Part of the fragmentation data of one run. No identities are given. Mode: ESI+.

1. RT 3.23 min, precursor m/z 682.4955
ms2 = {324.1833: 237, 327.2932: 188, 338.1859: 29, 338.2011: 44, 338.2197: 29, 398.2279: 96, 608.4441: 20, 629.4683: 40, 664.4890: 155, 682.4878: 999}

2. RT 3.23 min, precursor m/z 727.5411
ms2 = {309.2079: 135, 323.2260: 45, 383.2445: 48, 443.2633: 151, 607.4968: 44, 667.5150: 999, 727.5435: 89}

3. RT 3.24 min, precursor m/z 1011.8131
ms2 = {309.2050: 103, 635.4832: 40, 667.5197: 999, 685.5254: 42, 727.5538: 134, 951.6502: 230}

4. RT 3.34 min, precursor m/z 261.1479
ms2 = {98.9757: 999, 99.9817: 196, 140.0041: 380, 140.9597: 121, 141.0042: 318, 141.0367: 76, 158.9974: 290, 159.0285: 199, 160.0072: 97, 160.0397: 135, 200.9725: 199, 201.0580: 253, 220.0605: 95, 244.1246: 80}

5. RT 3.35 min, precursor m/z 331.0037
ms2 = {80.9744: 66, 91.0548: 304, 92.0610: 70, 98.9850: 999, 100.9924: 98, 149.0226: 383, 150.0298: 276, 174.9960: 152, 176.9890: 264, 206.0855: 169, 252.9926: 358, 253.0098: 187, 254.9938: 235, 314.1462: 742}

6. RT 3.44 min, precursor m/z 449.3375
ms2 = {59.0628: 523, 449.3411: 999}

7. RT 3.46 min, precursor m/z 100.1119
ms2 = {55.0571: 999, 58.0677: 315, 71.9393: 44, 83.0864: 710, 100.1134: 846}

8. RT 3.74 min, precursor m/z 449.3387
ms2 = {59.0629: 442, 431.0917: 21, 431.4037: 19, 449.3408: 999}

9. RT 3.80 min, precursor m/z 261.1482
ms2 = {98.9750: 999, 99.0125: 165, 99.9805: 277, 140.0008: 287, 140.9991: 89, 141.0099: 115, 141.0392: 106, 158.9972: 234, 159.0360: 219, 159.9951: 199, 160.0342: 299, 200.0637: 223, 201.0597: 149, 201.0919: 103}

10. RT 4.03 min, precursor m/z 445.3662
ms2 = {165.0876: 206, 165.0984: 106, 167.0672: 403, 280.9710: 111, 303.2274: 115, 341.0025: 153, 341.0265: 112, 403.3396: 100, 403.3616: 166, 409.3193: 134, 410.4395: 134, 427.3247: 103, 427.3593: 999, 428.3683: 286}

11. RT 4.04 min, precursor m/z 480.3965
ms2 = {88.1137: 336, 89.1163: 168, 125.0553: 26, 266.1784: 26, 373.1380: 76, 414.2744: 32, 420.3573: 75, 445.3597: 205, 445.3922: 55, 445.4025: 108, 463.3893: 135, 480.3897: 999}

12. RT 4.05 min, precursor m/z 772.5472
ms2 = {184.0723: 262, 754.5369: 903, 772.5512: 999}

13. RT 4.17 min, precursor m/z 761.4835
ms2 = {179.1056: 46, 184.0749: 44, 219.1732: 790, 688.3912: 58, 701.3890: 45, 701.4178: 49, 744.4487: 64, 744.4704: 35, 761.4819: 999}

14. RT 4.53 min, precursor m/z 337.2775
ms2 = {84.0830: 826, 194.1307: 327, 196.1467: 219, 215.0285: 115, 216.9483: 923, 253.1621: 374, 254.1438: 999}

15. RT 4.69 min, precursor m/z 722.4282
ms2 = {102.1283: 174, 509.1840: 38, 565.2457: 28, 621.3082: 486, 722.4253: 999}

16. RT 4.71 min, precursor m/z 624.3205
ms2 = {223.0522: 19, 225.0560: 17, 272.2076: 17, 274.2121: 17, 336.1775: 21, 337.1808: 22, 436.1734: 18, 455.1316: 21, 456.1304: 23, 511.1862: 86, 512.1938: 160, 567.2562: 37, 568.2554: 103, 624.3192: 999}

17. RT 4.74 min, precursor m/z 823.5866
ms2 = {184.0721: 196, 185.0743: 40, 640.5049: 60, 703.3030: 68, 764.4882: 73, 805.5555: 999}

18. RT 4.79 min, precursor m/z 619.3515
ms2 = {250.2378: 542, 337.1500: 419, 383.3286: 391, 478.4722: 999, 509.1893: 258, 545.3107: 267, 601.4793: 840}

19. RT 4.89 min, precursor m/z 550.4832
ms2 = {88.1120: 224, 165.0924: 61, 318.1039: 93, 429.3828: 18, 451.4424: 18, 490.2665: 77, 520.2536: 49, 532.4272: 10, 533.4470: 30, 548.7332: 10, 550.4883: 999}

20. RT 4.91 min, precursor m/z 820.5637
ms2 = {637.4805: 508, 761.4725: 999}

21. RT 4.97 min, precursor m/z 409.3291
ms2 = {71.0865: 97, 149.0222: 678, 150.0254: 355, 151.0727: 114, 165.0900: 110, 177.0899: 160, 179.1057: 105, 191.1069: 67, 279.1969: 146, 335.2667: 62, 391.3143: 95, 391.3604: 65, 392.2875: 389, 409.3307: 999}

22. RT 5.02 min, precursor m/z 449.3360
ms2 = {59.0629: 501, 350.3360: 36, 389.3454: 71, 419.2289: 26, 431.3632: 43, 449.3394: 999}

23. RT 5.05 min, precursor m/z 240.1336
ms2 = {85.0398: 270, 113.1197: 28, 127.0849: 663, 138.9642: 74, 149.0207: 73, 163.0713: 34, 180.1090: 36, 198.0899: 182, 240.1332: 999}

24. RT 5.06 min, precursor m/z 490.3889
ms2 = {83.0872: 84, 100.1123: 999, 149.0200: 62, 407.2006: 68}

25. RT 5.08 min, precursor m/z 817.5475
ms2 = {163.1113: 136, 184.0723: 292, 219.1748: 467, 503.2949: 257, 526.2923: 231, 576.2687: 175, 632.3289: 479, 688.3986: 999, 697.5196: 243, 713.4691: 164, 713.5021: 559, 744.4537: 394, 757.5314: 805, 800.5168: 128}

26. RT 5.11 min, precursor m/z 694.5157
ms2 = {252.2310: 7, 280.2647: 15, 346.0156: 7, 448.7812: 12, 474.4676: 85, 492.4772: 93, 579.5363: 46, 624.4042: 9, 654.4099: 33, 664.9765: 65, 665.4755: 9, 692.3119: 9, 694.5149: 999}

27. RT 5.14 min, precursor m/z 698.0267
ms2 = {492.4765: 41, 514.4606: 633, 515.4648: 455, 638.4517: 799, 639.4520: 999, 698.0273: 100}

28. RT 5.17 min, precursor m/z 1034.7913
ms2 = {638.4628: 86, 697.5176: 999, 697.5500: 197, 698.5143: 155, 735.5221: 55, 930.5787: 41, 981.7383: 42, 1034.8013: 726}

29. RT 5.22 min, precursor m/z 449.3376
ms2 = {59.0626: 999, 301.1245: 127, 350.3489: 137, 419.2433: 488}

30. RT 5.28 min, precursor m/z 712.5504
ms2 = {184.0724: 510, 500.4862: 125, 518.4932: 136, 540.4717: 328, 653.4757: 62, 664.4623: 448, 665.4727: 49, 683.0042: 51, 701.5591: 999, 702.5665: 93}

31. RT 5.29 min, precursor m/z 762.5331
ms2 = {184.0727: 156, 219.1727: 432, 220.1780: 186, 540.4659: 131, 633.3307: 155, 665.4706: 124, 689.3969: 214, 704.5630: 156, 723.5400: 306, 724.5403: 346, 731.5225: 190, 732.5262: 284, 745.4680: 128, 762.5403: 999}

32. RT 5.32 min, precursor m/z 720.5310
ms2 = {184.0732: 13, 262.2532: 7, 280.2585: 13, 461.7874: 14, 500.4837: 92, 501.4837: 10, 518.4947: 87, 636.4200: 5, 650.4089: 9, 680.4398: 22, 690.9999: 63, 691.0597: 6, 691.4946: 12, 720.5306: 999}

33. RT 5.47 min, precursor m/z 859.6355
ms2 = {413.2654: 999, 469.3631: 140, 799.4951: 44, 859.6379: 457}

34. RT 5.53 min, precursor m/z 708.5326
ms2 = {86.1011: 10, 184.0703: 33, 280.2593: 44, 488.4713: 27, 488.4958: 15, 506.4811: 39, 506.5232: 8, 649.5040: 18, 668.4376: 72, 678.9838: 91, 708.5377: 999}

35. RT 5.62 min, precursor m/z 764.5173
ms2 = {184.0739: 54, 559.4615: 23, 559.4819: 19, 569.4491: 17, 581.4508: 96, 593.4479: 65, 623.5023: 61, 693.4476: 49, 705.4404: 43, 717.4402: 59, 752.5145: 150, 752.5391: 64, 753.5040: 20, 764.5263: 999}

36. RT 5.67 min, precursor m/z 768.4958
ms2 = {125.0015: 46, 184.0726: 642, 476.3156: 49, 709.4240: 221, 709.4549: 32, 709.4880: 47, 768.4891: 999}

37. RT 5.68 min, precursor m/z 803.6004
ms2 = {184.0730: 44, 219.1736: 999, 220.1768: 820, 221.1797: 193, 620.4725: 185, 744.4639: 206, 786.5300: 340}

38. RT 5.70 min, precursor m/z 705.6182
ms2 = {184.0726: 999, 185.0748: 335, 186.0766: 136}

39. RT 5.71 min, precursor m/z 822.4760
ms2 = {184.0732: 29, 639.4822: 20, 639.5108: 14, 639.5375: 6, 737.5416: 16, 762.5452: 5, 763.4871: 47, 763.5202: 15, 804.5396: 13, 822.4845: 999}

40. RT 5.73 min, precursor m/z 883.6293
ms2 = {100.1130: 20, 304.0273: 22, 603.5500: 23, 604.5255: 67, 604.5497: 23, 605.5531: 46, 606.5522: 96, 720.4550: 26, 823.5267: 312, 823.5782: 33, 847.6210: 20, 865.6466: 27, 866.5604: 30, 883.6351: 999}

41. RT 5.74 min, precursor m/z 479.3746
ms2 = {88.1138: 261, 123.1095: 135, 125.0589: 118, 127.0788: 82, 155.0671: 113, 173.0811: 160, 307.3025: 170, 391.3540: 211, 401.3444: 61, 419.3532: 431, 433.3748: 252, 443.3438: 77, 461.3687: 208, 479.3732: 999}

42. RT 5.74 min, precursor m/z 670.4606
ms2 = {105.0693: 93, 413.3249: 85, 653.4065: 129, 653.4465: 999, 670.4665: 429}

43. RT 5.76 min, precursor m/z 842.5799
ms2 = {86.0982: 66, 184.0693: 102, 184.0836: 52, 516.2955: 60, 518.3391: 70, 565.4982: 31, 565.5248: 52, 659.4525: 34, 759.5545: 85, 771.5613: 81, 783.4731: 110, 783.5710: 49, 784.5845: 147, 842.5894: 999}

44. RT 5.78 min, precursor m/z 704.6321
ms2 = {124.9990: 68, 184.0724: 999, 185.0750: 398, 686.5658: 117, 702.3309: 65}

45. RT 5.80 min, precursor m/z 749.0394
ms2 = {184.0743: 8, 444.2184: 32, 476.3112: 20, 502.3216: 11, 502.3359: 32, 520.5176: 14, 621.9261: 105, 638.4166: 23, 666.4619: 31, 682.4414: 56, 725.5377: 14, 749.0310: 999}

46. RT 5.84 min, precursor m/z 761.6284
ms2 = {184.0724: 293, 703.5738: 999}

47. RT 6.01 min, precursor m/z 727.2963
ms2 = {146.9799: 60, 184.0754: 428, 543.5371: 198, 544.4927: 363, 544.5211: 364, 585.4991: 85, 586.4886: 673, 586.5771: 51, 667.5070: 55, 668.4986: 999, 668.5547: 55, 725.5456: 257, 725.5906: 114}

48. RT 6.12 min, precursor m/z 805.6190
ms2 = {184.0718: 227, 621.4850: 10, 622.4857: 83, 746.4791: 77, 782.5661: 16, 805.6100: 999}

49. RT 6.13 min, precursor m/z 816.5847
ms2 = {184.0724: 189, 733.5599: 71, 758.5662: 459, 804.5486: 68, 807.5763: 27, 816.5840: 999}

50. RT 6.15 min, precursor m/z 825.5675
ms2 = {184.0705: 184, 463.3302: 139, 478.3346: 771, 478.3776: 101, 514.2971: 157, 550.3302: 999, 551.3306: 108, 623.4917: 299, 623.5211: 184, 642.5000: 187, 697.4213: 207, 697.9261: 109, 712.2725: 98, 766.5347: 178}

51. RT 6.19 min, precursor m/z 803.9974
ms2 = {146.9804: 44, 184.0738: 57, 599.5019: 70, 621.4852: 999, 745.4787: 976}

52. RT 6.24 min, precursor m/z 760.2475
ms2 = {124.9991: 52, 184.0723: 999, 185.0752: 444, 186.0767: 198, 758.1476: 101}

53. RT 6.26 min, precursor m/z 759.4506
ms2 = {86.0979: 40, 125.0002: 112, 184.0732: 999, 184.8574: 46, 184.9632: 63, 185.0753: 409, 497.3428: 50, 757.1512: 205}

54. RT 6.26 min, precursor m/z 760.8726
ms2 = {124.9998: 51, 184.0733: 999, 185.0761: 402, 186.0776: 166, 758.1523: 63}

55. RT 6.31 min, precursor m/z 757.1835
ms2 = {184.0724: 999, 185.0749: 133, 755.1569: 40}

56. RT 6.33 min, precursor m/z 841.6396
ms2 = {184.0723: 130, 656.5721: 42, 758.5681: 999, 783.5753: 125}

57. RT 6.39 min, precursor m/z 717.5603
ms2 = {184.0720: 185, 575.4995: 69, 576.5060: 999, 717.5560: 888}

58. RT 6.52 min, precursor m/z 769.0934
ms2 = {184.0725: 999, 185.0753: 198, 186.0775: 71, 570.5170: 53, 623.5007: 50, 627.5186: 59, 628.5233: 44, 694.5106: 87, 731.6075: 181, 753.5863: 290}

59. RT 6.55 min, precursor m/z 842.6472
ms2 = {184.0718: 102, 784.5839: 999}

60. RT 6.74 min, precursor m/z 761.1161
ms2 = {124.9996: 51, 184.0728: 999, 185.0755: 211, 759.1604: 74}

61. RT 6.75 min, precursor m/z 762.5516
ms2 = {124.9997: 45, 184.0728: 999, 185.0758: 480, 186.0773: 226, 760.1548: 103}

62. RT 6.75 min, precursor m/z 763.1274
ms2 = {184.0728: 999, 185.0759: 354, 186.0775: 201}

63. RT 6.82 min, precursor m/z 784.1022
ms2 = {184.0731: 999, 185.0761: 41}

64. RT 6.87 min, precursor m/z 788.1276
ms2 = {184.0735: 999, 185.0762: 234, 186.0781: 56}

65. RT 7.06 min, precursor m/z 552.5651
ms2 = {252.2675: 82, 264.2689: 767, 282.2784: 121, 516.5132: 115, 534.5254: 999}

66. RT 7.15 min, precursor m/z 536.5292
ms2 = {252.2700: 25, 253.2722: 26, 254.2754: 21, 264.2688: 161, 265.2714: 306, 266.2735: 152, 282.2780: 21, 283.2827: 43, 284.2852: 20, 506.5224: 26, 518.5192: 78, 534.8353: 14, 536.5301: 999}

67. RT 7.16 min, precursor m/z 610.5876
ms2 = {59.0634: 165, 311.2628: 74, 312.2574: 132, 313.2648: 164, 338.2787: 201, 339.2671: 43, 339.2817: 83, 339.3036: 34, 369.3450: 63, 575.4949: 557, 592.5560: 85, 593.5016: 40, 593.5280: 45, 610.5885: 999}

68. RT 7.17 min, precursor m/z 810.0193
ms2 = {184.0725: 999, 626.5309: 157, 626.5708: 72, 748.5574: 78, 750.4972: 157, 750.5629: 47, 784.5864: 144, 785.6395: 144, 807.6390: 81, 808.0683: 65}

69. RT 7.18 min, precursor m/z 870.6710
ms2 = {184.0732: 106, 812.6183: 999}

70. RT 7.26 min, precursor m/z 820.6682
ms2 = {184.0723: 697, 762.6003: 999}

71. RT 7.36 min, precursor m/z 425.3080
ms2 = {86.0954: 41, 162.9449: 182, 166.0583: 11, 222.0208: 202, 262.2641: 127, 264.2649: 64, 343.1893: 65, 416.3109: 205, 416.8414: 36, 425.3097: 999}

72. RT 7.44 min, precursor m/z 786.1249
ms2 = {184.0733: 999}

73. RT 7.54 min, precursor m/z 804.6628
ms2 = {184.0719: 145, 185.0761: 28, 385.2772: 22, 387.2921: 38, 413.2624: 23, 414.2673: 33, 599.5181: 25, 612.5386: 17, 621.4858: 66, 663.5503: 17, 736.5570: 19, 745.4818: 82, 795.6340: 24, 804.6517: 999}

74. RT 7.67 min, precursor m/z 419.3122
ms2 = {71.0861: 57, 127.1498: 56, 149.0237: 413, 162.9442: 54, 231.1125: 56, 275.1686: 74, 293.1758: 64, 293.1883: 102, 336.1980: 51, 384.3220: 55, 384.3358: 91, 410.2953: 45, 410.3195: 120, 419.3132: 999}

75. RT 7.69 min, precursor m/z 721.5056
ms2 = {59.0622: 37, 184.0715: 25, 580.5379: 348, 721.5085: 999}

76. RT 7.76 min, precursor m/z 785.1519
ms2 = {184.0715: 999, 185.0805: 92, 587.5943: 47, 601.5741: 47, 612.5946: 48, 726.5204: 104, 766.6578: 253, 767.7076: 53}

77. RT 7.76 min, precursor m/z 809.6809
ms2 = {626.5840: 507, 750.5783: 999}

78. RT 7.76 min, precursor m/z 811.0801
ms2 = {184.0722: 421, 612.6296: 44, 626.5658: 111, 626.5979: 50, 627.5798: 339, 627.6009: 231, 750.5684: 216, 750.6057: 139, 751.5807: 999, 751.6235: 48, 751.6542: 49, 752.5836: 347, 792.6619: 118, 792.6930: 131}

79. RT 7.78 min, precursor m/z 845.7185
ms2 = {184.0715: 157, 787.6663: 999, 845.7077: 327}

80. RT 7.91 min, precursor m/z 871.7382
ms2 = {184.0719: 119, 813.6808: 999, 871.7390: 170}

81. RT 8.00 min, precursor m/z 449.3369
ms2 = {59.0627: 999, 264.2586: 71, 411.3268: 236, 420.3224: 934}

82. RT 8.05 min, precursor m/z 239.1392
ms2 = {84.0812: 92, 105.0325: 95, 110.0210: 25, 127.0487: 86, 152.0727: 36, 154.0837: 40, 154.0962: 32, 155.0448: 80, 155.0823: 41, 163.0734: 181, 169.0968: 37, 170.0852: 48, 197.0954: 202, 239.1387: 999}

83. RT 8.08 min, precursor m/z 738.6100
ms2 = {369.3502: 826, 370.3566: 36, 439.3412: 42, 465.3626: 35, 493.3865: 45, 577.5198: 131, 580.5278: 61, 580.5581: 36, 703.5591: 69, 738.6035: 999}

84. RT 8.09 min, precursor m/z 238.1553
ms2 = {59.0511: 268, 84.0793: 420, 112.0485: 393, 113.0365: 232, 127.0910: 197, 137.0709: 511, 154.0959: 271, 155.0773: 271, 155.1168: 326, 178.1256: 233, 193.1581: 364, 196.1113: 397, 196.1457: 999, 221.1507: 227}

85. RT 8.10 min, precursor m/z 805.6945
ms2 = {184.0728: 103, 185.0749: 56, 186.0769: 49, 187.0784: 20, 413.2608: 13, 414.2757: 21, 622.4940: 44, 745.6085: 13, 746.4665: 28, 746.4969: 18, 787.6834: 11, 801.6768: 30, 802.6992: 25, 805.6924: 999}

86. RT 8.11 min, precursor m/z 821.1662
ms2 = {600.5994: 25, 600.6233: 19, 601.6193: 22, 618.6215: 24, 619.6155: 28, 638.5574: 20, 638.5881: 13, 762.5511: 18, 762.5826: 21, 791.6190: 91, 821.1580: 999}

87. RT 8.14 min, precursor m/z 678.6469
ms2 = {184.0727: 270, 184.0881: 180, 370.3613: 102, 407.3246: 54, 413.3300: 216, 461.3750: 285, 489.4026: 176, 580.5182: 640, 580.5474: 288, 668.5881: 275, 678.6561: 999}

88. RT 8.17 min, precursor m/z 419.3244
ms2 = {71.0883: 65, 85.1012: 87, 107.0492: 999, 149.0234: 302, 149.0595: 510, 167.0302: 41, 167.0711: 229, 275.1646: 48}

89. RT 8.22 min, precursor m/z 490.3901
ms2 = {83.0985: 106, 100.1141: 999, 203.1363: 111, 460.3478: 167}

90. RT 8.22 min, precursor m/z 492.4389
ms2 = {102.1292: 440, 107.0474: 143, 149.0601: 369, 163.1099: 51, 167.0702: 171, 307.1063: 52, 363.1697: 72, 391.2940: 63, 419.2314: 144, 419.3506: 999, 475.3078: 185, 475.4083: 379, 475.4275: 184}

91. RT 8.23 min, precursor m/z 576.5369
ms2 = {133.0881: 7, 277.2067: 28, 558.5287: 54, 559.3658: 148, 576.5292: 999}

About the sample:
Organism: Homo sapiens
Run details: material: plasma
Study: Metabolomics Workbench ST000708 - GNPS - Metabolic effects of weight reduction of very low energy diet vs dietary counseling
